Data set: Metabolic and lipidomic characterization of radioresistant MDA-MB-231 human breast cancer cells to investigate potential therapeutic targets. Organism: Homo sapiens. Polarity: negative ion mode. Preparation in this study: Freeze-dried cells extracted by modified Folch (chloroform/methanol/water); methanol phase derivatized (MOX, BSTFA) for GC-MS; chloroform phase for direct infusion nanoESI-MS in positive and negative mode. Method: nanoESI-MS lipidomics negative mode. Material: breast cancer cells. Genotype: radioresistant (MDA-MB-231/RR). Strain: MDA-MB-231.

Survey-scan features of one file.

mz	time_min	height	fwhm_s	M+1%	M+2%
534.5	0.02	4.8e3	1	-	-
578.6	0.02	3.8e3	2	-	-
1065.1	0.02	3.5e3	8	-	-
581.6	0.02	2.8e3	3	-	-
1058.6	0.02	2.8e3	1	-	-
580.1	0.03	5.0e3	8	-	-
834.3	0.03	3.9e3	3	-	-
511.0	0.03	3.9e3	1	-	-
743.7	0.03	2.7e3	1	-	-
1040.2	0.03	2.8e3	1	-	-
532.9	0.03	2.6e3	3	-	-
558.5	0.03	5.1e3	3	-	-
590.1	0.03	4.9e3	4	-	-
722.6	0.03	3.9e3	2	-	-
1068.2	0.03	3.5e3	3	-	-
861.4	0.03	2.6e3	3	-	-
747.2	0.03	2.6e3	1	-	-
863.6	0.03	4.9e3	2	-	-
600.9	0.03	3.4e3	1	-	-
1061.2	0.03	3.2e3	10	-	-
819.2	0.04	2.6e3	4	-	-
867.5	0.04	2.7e3	2	-	-
1057.3	0.04	2.6e3	5	-	-
561.7	0.04	5.9e3	1	-	-
592.3	0.04	4.5e3	2	-	-
776.6	0.04	3.6e3	5	-	-
539.1	0.05	6.3e3	8	-	-
613.9	0.05	4.7e3	7	-	-
551.1	0.05	4.1e3	4	-	-
864.6	0.05	3.0e3	5	-	-
569.2	0.05	2.9e3	5	-	-
716.6	0.05	2.6e3	4	-	-
608.1	0.05	6.2e3	5	-	-
759.7	0.05	5.7e3	2	-	-
810.5	0.05	4.2e3	3	-	-
575.6	0.05	2.9e3	3	-	-
648.2	0.05	2.9e3	7	-	-
1084.3	0.05	2.8e3	2	86	-
1013.8	0.05	2.7e3	6	-	-
887.6	0.05	6.1e3	3	-	-
511.1	0.05	5.0e3	9	-	-
612.7	0.05	4.8e3	6	-	-
593.2	0.05	3.8e3	5	-	-
605.3	0.05	3.5e3	2	-	-
766.8	0.05	3.2e3	2	-	-
693.6	0.05	3.2e3	5	-	-
757.6	0.05	3.2e3	2	-	-
750.6	0.06	3.9e3	3	-	-
637.2	0.06	2.7e3	3	-	-
1039.0	0.06	2.7e3	2	-	-
844.4	0.06	2.6e3	6	49	-
632.3	0.06	4.2e3	3	-	-
590.9	0.06	3.3e3	2	-	-
792.5	0.06	2.9e3	5	-	-
837.7	0.06	2.8e3	2	-	-
624.3	0.06	2.8e3	4	-	-
614.4	0.06	5.0e3	1	-	-
832.5	0.06	3.6e3	13	-	-
597.8	0.06	3.4e3	7	-	-
581.9	0.06	3.0e3	2	-	-
644.1	0.06	2.9e3	13	-	-
532.9	0.06	2.7e3	6	-	-
1014.7	0.06	2.6e3	4	-	-
639.3	0.06	2.6e3	7	-	-
608.1	0.06	7.0e3	6	-	-
596.1	0.06	6.8e3	6	-	-
807.3	0.06	6.7e3	4	-	-
615.5	0.06	4.5e3	6	-	-
599.8	0.06	3.5e3	6	-	-
764.7	0.06	3.4e3	3	-	-
589.4	0.06	3.4e3	3	-	-
587.8	0.06	5.6e3	1	-	-
1065.3	0.06	3.8e3	7	-	-
913.6	0.06	3.3e3	11	-	-
836.6	0.06	3.3e3	6	-	-
1069.8	0.06	2.7e3	8	-	-
1065.0	0.06	2.6e3	4	-	-
609.4	0.07	6.6e3	2	-	-
593.5	0.07	5.3e3	9	-	-
630.8	0.07	3.8e3	9	-	-
1062.6	0.07	3.0e3	10	-	-
804.6	0.07	2.9e3	4	-	-
1034.1	0.07	2.8e3	2	62	-
628.3	0.07	2.6e3	9	-	-
589.1	0.07	4.3e3	5	-	-
766.5	0.07	4.0e3	3	-	-
790.1	0.07	3.6e3	2	-	-
791.4	0.07	3.1e3	8	-	-
616.4	0.07	5.9e3	1	-	-
509.1	0.07	5.7e3	5	-	-
578.4	0.07	4.2e3	2	-	-
534.3	0.07	3.8e3	3	-	-
757.6	0.07	3.2e3	2	-	-
1043.0	0.07	3.1e3	1	-	-
1042.5	0.07	2.8e3	3	-	-
656.1	0.07	2.6e3	6	-	-
508.4	0.07	2.5e3	2	-	-
535.9	0.07	6.7e3	4	-	-
1066.8	0.07	4.5e3	5	-	-
750.6	0.07	4.0e3	2	-	-
